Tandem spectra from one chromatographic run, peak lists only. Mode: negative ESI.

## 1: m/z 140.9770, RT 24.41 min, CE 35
74.9925 999
98.0233 42
56.9945 35
114.0085 30
99.0550 28
99.0186 27
83.0238 25
111.0185 22
75.9933 22
63.9612 21

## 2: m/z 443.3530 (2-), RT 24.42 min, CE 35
402.8717 999
400.8675 519
443.3537 322
188.9385 317
294.9033 229
246.9295 176
296.9075 170
206.9492 133
312.9143 122
484.8376 114

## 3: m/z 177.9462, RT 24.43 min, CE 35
71.9816 999
151.0503 64
137.0345 40
107.0238 38
65.9972 37
109.0395 35
177.9464 34
119.0239 31
148.0506 29
121.0395 29

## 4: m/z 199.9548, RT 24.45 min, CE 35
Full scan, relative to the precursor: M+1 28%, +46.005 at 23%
93.9898 999
173.0461 190
80.9155 176
146.0350 99
94.9918 94
65.0133 90
158.0351 59
130.0399 52
65.9973 47
120.0192 40

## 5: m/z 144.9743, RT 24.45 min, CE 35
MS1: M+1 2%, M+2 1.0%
56.9945 999
118.0399 172
100.9843 135
60.9918 128
64.0857 56
70.0408 49
109.9157 48
89.0157 43

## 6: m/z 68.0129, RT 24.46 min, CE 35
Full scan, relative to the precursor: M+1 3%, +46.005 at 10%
68.0129 999
50.0024 350
65.9973 26

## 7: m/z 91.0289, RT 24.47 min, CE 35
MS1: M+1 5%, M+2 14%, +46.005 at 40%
91.0289 999
50.0024 242
74.9896 56
64.0180 49
65.0132 27
64.0054 13
77.0726 6
72.9975 5

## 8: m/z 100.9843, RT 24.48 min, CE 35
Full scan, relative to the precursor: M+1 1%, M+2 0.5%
56.9945 999
60.9918 403
55.7522 62
92.3328 60
73.3618 59
73.8699 56
64.2717 55
86.8217 52
58.5264 51
53.3063 50

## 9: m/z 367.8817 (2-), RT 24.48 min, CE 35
400.8675 999
188.9386 847
294.9033 721
334.8961 409
347.8856 356
312.9142 349
206.9492 339
506.8320 154
228.9313 135
367.8817 83

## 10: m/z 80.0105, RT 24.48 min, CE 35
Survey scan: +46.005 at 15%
63.9613 999
50.0024 858
61.9694 789
51.9204 614

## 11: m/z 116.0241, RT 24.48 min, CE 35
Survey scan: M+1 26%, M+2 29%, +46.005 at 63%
89.0133 999
116.0242 983
65.0133 285
74.0235 155
90.0085 111
71.9816 60
58.0286 52
86.0235 31
73.0283 30
75.9933 26

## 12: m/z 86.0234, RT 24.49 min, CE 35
86.0235 999
68.0128 38
57.9922 35
58.0285 29
59.0127 21

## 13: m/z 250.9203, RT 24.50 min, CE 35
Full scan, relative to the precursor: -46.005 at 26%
74.9926 999
188.9387 353
206.9492 162
246.9299 99
75.9934 89
140.9646 69
214.9025 50
56.9946 49
65.0133 47
224.9475 34

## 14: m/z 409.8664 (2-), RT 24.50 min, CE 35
409.8667 999
389.8706 846
400.8677 830
246.9297 395
188.9387 323
378.8734 309
74.9926 279
294.9036 220
418.8664 194
352.8942 182

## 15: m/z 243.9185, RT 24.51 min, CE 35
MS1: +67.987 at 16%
188.9386 999
206.9493 518
56.9946 227
162.9591 70
243.9187 65
214.8265 38
59.9841 26
57.9922 17
217.0726 14
98.0234 10

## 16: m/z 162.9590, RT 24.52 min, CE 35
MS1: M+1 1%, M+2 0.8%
56.9945 999
122.9664 636
140.9771 380
162.9591 149
96.9871 25
60.9919 12

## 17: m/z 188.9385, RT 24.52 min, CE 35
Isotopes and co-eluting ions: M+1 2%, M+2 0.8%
188.9386 999
56.9946 826
59.9840 135
162.9595 59
148.0505 10
114.9637 8

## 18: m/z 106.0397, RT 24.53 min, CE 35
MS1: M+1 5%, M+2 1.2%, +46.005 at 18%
106.0398 999
65.0132 157
64.0180 106
65.9973 29
79.0288 10
64.9246 6
97.8901 6
54.0100 5

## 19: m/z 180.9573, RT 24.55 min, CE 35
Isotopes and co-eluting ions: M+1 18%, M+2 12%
74.9926 999
140.9645 460
158.9752 150
180.9574 53
56.9945 26
122.9664 14
75.9933 14
162.9590 13

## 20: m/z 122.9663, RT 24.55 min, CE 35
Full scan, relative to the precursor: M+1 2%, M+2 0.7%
56.9946 999
59.9840 383
122.9664 92
65.0132 71
81.0446 64
96.0078 39
54.9477 34

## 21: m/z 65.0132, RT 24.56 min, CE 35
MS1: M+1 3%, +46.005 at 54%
65.0132 999
64.0054 41

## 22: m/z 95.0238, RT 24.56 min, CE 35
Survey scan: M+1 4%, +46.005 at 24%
76.9688 999
95.0238 547
68.0129 419
78.9176 121
67.0289 64
50.0024 63
65.9973 46
65.0132 23
58.9706 19

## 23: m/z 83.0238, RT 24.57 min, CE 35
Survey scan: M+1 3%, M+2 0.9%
83.0238 999
65.0133 48
68.0003 23
65.9973 13

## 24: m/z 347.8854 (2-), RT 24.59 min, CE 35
188.9385 999
400.8675 762
294.9033 639
206.9493 354
312.9141 334
347.8855 135
56.9945 125
506.8317 98
162.9591 60
356.9038 44

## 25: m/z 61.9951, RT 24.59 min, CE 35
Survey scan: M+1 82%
61.9952 999
61.9871 915
60.9918 17

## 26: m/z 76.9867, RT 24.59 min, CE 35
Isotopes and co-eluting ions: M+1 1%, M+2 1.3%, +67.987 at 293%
59.9840 999
76.9868 46

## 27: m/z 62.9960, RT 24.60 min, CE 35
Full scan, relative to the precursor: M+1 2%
62.9961 999
50.9295 6

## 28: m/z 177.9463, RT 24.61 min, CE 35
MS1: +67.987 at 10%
71.9816 999
151.0504 49
65.9973 44
107.0239 33
121.0395 32
122.9664 30
119.0240 30
137.0346 29
177.9463 28
160.0509 26

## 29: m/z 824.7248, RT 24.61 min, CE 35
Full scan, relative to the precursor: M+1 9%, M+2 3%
400.8676 999
824.7256 961
612.7963 415
506.8318 309
214.0199 196
718.7620 155
294.9029 129
188.9388 125
214.0330 99
312.9144 61

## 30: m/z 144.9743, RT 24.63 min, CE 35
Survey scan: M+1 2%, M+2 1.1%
56.9945 999
118.0398 103
100.9845 102
60.9919 94
117.0006 40
138.0795 37
143.1380 35
113.8916 34
88.0023 33
97.1193 33

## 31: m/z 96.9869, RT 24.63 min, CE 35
56.9945 999
80.9156 66
82.0160 22
78.9656 18
69.0082 17
78.9578 13
69.0163 12
67.0290 11

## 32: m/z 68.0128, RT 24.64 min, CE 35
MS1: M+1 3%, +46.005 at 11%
68.0129 999
50.0024 373
65.9973 29

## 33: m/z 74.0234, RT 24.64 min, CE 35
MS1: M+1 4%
74.0235 999
57.9922 938
59.9840 92
59.0126 28
59.9856 14
64.7133 12

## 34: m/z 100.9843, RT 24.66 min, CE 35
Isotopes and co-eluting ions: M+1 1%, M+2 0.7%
56.9945 999
60.9919 509
58.0286 88
65.0944 68
99.0308 59
54.0147 58

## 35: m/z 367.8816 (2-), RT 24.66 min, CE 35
400.8675 999
188.9386 808
294.9033 691
334.8962 426
312.9141 343
347.8856 340
206.9493 307
506.8320 125
228.9314 118
367.8817 91

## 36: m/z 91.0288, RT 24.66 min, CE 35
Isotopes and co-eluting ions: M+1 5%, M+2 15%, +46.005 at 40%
91.0289 999
50.0024 214
74.9895 44
64.0180 37
65.0133 25
64.0054 9
64.9738 6

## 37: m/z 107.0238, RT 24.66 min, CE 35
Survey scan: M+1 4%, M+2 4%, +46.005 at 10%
65.0133 999
65.9973 410
107.0239 240
64.0055 91
79.0289 28
64.0181 24

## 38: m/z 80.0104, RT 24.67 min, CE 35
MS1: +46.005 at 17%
50.0023 999
61.9694 930
58.9927 825
69.9611 820

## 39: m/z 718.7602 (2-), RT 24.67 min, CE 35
718.7606 999
612.7959 476
400.8673 432
506.8317 233
665.7788 104
188.9385 46
294.9032 44
559.8139 43
824.7249 32
312.9142 24

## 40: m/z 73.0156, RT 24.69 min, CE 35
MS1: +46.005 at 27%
73.0157 999
57.9922 67
57.2704 32
56.9946 29
69.8465 28
70.3104 28
68.6041 28
62.9078 27
64.9160 26

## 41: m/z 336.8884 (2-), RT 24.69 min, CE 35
296.9076 999
246.9296 826
188.9386 793
190.9428 563
400.8675 550
314.9185 495
294.9034 353
206.9493 314
140.9645 250
208.9537 209

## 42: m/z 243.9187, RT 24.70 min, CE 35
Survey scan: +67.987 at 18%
188.9386 999
206.9493 500
56.9945 233
162.9591 72
243.9188 65
59.9841 26
204.9128 14
57.9922 12
217.0724 12

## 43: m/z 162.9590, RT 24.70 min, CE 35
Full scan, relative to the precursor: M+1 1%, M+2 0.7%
56.9946 999
122.9664 649
140.9771 395
162.9592 161
96.9870 23
60.9919 15

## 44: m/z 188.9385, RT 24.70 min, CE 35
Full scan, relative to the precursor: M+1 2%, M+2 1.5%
188.9386 999
56.9945 880
59.9840 172
162.9592 56
114.9637 13

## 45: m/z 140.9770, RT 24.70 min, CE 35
74.9925 999
56.9946 58
98.0236 47
63.9613 42
75.9934 40
83.0240 38
88.9512 32
55.0481 29
82.9131 28
60.9919 28

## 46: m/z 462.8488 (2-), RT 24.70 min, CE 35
442.8527 999
462.8491 791
400.8676 589
188.9386 205
246.9297 185
294.9034 182
484.8378 166
443.3538 149
378.8734 130
458.8586 114

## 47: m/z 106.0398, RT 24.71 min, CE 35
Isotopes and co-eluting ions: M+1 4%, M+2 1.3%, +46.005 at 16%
106.0398 999
65.0132 145
64.0180 92
65.9973 31
79.0289 15

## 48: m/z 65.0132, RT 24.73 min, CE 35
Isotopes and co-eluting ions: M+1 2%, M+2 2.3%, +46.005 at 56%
65.0133 999
64.0054 46

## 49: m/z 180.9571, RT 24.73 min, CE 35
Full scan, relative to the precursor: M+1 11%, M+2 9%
74.9925 999
140.9645 453
158.9752 148
180.9572 51
56.9945 34
122.9665 22
75.9933 16
82.0399 12
162.9590 11
124.0505 10

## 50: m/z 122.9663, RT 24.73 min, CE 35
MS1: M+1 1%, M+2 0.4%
56.9945 999
59.9840 302
122.9664 124
65.0133 67
81.0445 48
68.0128 44
96.0078 42
80.0037 41
104.8822 37

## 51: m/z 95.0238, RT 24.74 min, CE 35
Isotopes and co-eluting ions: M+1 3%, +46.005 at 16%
76.9688 999
95.0238 601
68.0129 435
78.9176 110
67.0289 89
50.0024 72
65.9974 40
65.0133 34

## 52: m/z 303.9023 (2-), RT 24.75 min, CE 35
400.8675 999
74.9925 931
188.9385 409
224.9473 332
140.9645 317
206.9368 310
294.9033 304
180.9573 244
206.9493 186
312.9148 171

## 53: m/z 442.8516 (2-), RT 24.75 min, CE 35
402.8719 999
442.8527 603
400.8678 337
188.9386 182
296.9077 180
294.9034 164
246.9296 130
312.9146 97
484.8378 96
314.9187 91

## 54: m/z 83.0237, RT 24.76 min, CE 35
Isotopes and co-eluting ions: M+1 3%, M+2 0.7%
83.0238 999
65.0133 53
68.0003 21
65.9972 13
52.0248 6

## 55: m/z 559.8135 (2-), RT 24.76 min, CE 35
559.8138 999
400.8675 534
506.8318 193
294.9033 155
188.9386 148
612.7962 139
312.9141 74
718.7611 59
206.9492 54
356.9039 13

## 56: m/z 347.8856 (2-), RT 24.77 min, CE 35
188.9387 999
400.8678 756
294.9035 667
206.9494 383
312.9144 330
347.8858 134
56.9946 123
506.8322 113
162.9592 51
356.9044 41

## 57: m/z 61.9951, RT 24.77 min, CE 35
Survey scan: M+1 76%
61.9952 999
61.9871 972
60.9919 13

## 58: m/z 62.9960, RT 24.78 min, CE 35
62.9961 999

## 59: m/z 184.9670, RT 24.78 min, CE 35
158.0348 999
60.0312 917
64.9798 825
140.9233 809
68.0883 782
71.0362 771
143.0444 771
65.9975 752
107.0341 736
135.8961 668

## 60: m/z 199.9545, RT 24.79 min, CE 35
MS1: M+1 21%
93.9898 999
80.9156 199
173.0462 166
146.0349 97
94.9919 76
65.0133 71
130.0399 59
65.9974 43
143.0355 40
91.0289 39

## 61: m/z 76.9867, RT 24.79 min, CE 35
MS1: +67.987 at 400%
59.9841 999
76.9868 49

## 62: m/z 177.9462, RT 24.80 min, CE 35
71.9816 999
151.0503 50
56.9945 45
122.9663 42
65.9973 34
121.0394 32
109.0394 31
137.0344 30
166.9564 26
107.0238 25

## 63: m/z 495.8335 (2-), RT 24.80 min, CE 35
495.8347 999
400.8674 449
188.9385 130
294.9033 121
246.9295 89
458.8584 83
312.9144 74
206.9491 68
484.8389 67
482.8450 64

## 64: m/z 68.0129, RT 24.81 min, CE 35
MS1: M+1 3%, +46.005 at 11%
68.0129 999
50.0024 381
65.9973 27

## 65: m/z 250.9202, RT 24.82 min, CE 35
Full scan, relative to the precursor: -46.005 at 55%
74.9925 999
188.9385 356
206.9491 177
246.9298 88
75.9933 84
140.9644 73
56.9945 50
65.0133 48
224.9474 33
206.9371 28

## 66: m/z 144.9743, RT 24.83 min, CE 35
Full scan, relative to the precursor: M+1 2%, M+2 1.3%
56.9945 999
60.9919 125
118.0400 105
100.9844 102
57.9293 42

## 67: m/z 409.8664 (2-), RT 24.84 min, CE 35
400.8676 999
409.8666 983
389.8704 897
188.9385 454
246.9296 402
294.9033 313
378.8732 300
74.9925 284
206.9493 206
352.8941 183

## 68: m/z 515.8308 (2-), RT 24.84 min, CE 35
495.8350 999
515.8310 624
400.8676 365
482.8453 153
188.9386 137
496.3359 103
294.9034 97
246.9297 85
458.8585 76
506.8319 75

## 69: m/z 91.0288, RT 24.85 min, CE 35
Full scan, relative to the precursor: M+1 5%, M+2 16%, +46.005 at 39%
91.0289 999
50.0024 256
74.9895 50
64.0180 45
65.0132 21
64.0055 11
59.9660 7

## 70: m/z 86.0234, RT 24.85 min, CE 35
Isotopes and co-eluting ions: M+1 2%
86.0235 999
57.9922 42
58.0287 27
68.0129 20
59.0126 16
72.9913 13
80.0520 13
70.0934 12

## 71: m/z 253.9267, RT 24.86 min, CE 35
253.9269 999
68.0129 683
188.9388 531
206.9491 281
56.9945 211
200.0456 114
99.0187 95
250.9394 93
90.9901 92
171.9592 90

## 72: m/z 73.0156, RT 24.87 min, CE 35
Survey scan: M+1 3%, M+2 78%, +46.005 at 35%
73.0157 999
57.9922 112
67.7066 42
56.9946 38
60.4448 26
70.6798 26
56.4647 24

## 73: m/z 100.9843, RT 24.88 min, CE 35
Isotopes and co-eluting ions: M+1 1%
56.9946 999
60.9918 376
62.0167 62
62.0926 56
62.0334 49
52.9165 47

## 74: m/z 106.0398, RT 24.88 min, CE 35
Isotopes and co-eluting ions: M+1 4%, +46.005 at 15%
106.0398 999
65.0133 148
64.0180 100
65.9973 36
79.0289 13
73.8803 6
73.9992 5
73.8827 5

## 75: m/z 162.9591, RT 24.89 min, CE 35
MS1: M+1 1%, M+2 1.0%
56.9946 999
122.9664 678
140.9771 431
162.9592 162
96.9871 24
60.9919 12

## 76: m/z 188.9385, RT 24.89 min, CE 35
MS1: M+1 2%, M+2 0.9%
188.9386 999
56.9946 833
59.9840 139
162.9592 67
114.9637 14
171.1233 10
73.9236 9

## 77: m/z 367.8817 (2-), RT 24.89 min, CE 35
400.8677 999
188.9386 842
294.9034 677
334.8964 420
347.8858 376
312.9143 358
206.9494 308
506.8321 142
228.9314 135
367.8820 67

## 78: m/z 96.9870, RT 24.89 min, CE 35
56.9946 999
80.9156 67
82.0159 32
69.0082 19
78.9656 18
68.0129 14
69.0163 12
78.9578 11

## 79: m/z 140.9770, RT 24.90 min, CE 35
74.9925 999
111.0188 47
56.9945 43
98.0234 40
99.0550 38
114.0085 33
84.0079 30

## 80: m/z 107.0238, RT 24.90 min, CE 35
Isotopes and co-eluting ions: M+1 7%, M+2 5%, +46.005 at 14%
65.0133 999
65.9973 414
107.0239 243
64.0054 108
64.0180 20
79.0289 16

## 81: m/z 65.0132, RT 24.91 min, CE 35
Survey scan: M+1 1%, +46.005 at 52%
65.0133 999
64.0054 45

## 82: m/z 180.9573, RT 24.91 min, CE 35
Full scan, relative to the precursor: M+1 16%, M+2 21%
74.9925 999
140.9645 457
158.9751 149
180.9573 54
56.9945 39
122.9665 23
75.9933 20
162.9591 10

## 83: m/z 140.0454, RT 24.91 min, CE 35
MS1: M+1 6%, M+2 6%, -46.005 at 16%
74.9925 999
82.0398 677
83.0238 361
140.0455 202
98.0347 116
98.0235 111
60.0078 90
97.0395 88
56.9946 67
65.9973 55

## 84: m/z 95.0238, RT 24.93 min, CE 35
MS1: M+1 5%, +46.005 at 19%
76.9688 999
95.0238 626
68.0129 448
78.9176 110
67.0289 90
50.0024 85
65.0133 41
65.9973 34
58.9708 13
53.9972 12

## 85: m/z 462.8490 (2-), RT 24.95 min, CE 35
442.8527 999
462.8493 719
400.8676 644
188.9386 229
294.9033 203
246.9296 171
484.8376 158
378.8732 121
443.3538 113
458.8582 105

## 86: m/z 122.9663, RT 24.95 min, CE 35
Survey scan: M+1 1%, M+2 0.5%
56.9946 999
59.9841 335
81.0445 102
122.9665 95
65.0133 52
96.0077 41
99.0479 37

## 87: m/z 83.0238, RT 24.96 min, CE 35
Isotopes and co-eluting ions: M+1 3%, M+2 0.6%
83.0238 999
65.0133 44
65.9973 20
68.0004 18

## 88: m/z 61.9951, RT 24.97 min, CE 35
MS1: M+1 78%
61.9871 999
61.9952 880
60.9919 13

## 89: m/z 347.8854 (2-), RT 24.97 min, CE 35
188.9385 999
400.8676 781
294.9033 685
206.9493 351
312.9142 326
347.8855 139
56.9946 114
506.8318 113
162.9592 58
356.9045 44

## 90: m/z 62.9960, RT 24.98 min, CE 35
62.9961 999
60.9919 7

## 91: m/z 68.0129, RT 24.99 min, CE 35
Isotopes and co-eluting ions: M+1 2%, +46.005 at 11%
68.0129 999
50.0024 380
65.9973 29

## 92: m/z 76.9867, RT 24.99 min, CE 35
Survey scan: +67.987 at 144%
59.9840 999
76.9868 51
76.9899 18

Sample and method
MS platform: Q Exactive
Method: HILIC negative mode DDA
Run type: pooled QC
Sample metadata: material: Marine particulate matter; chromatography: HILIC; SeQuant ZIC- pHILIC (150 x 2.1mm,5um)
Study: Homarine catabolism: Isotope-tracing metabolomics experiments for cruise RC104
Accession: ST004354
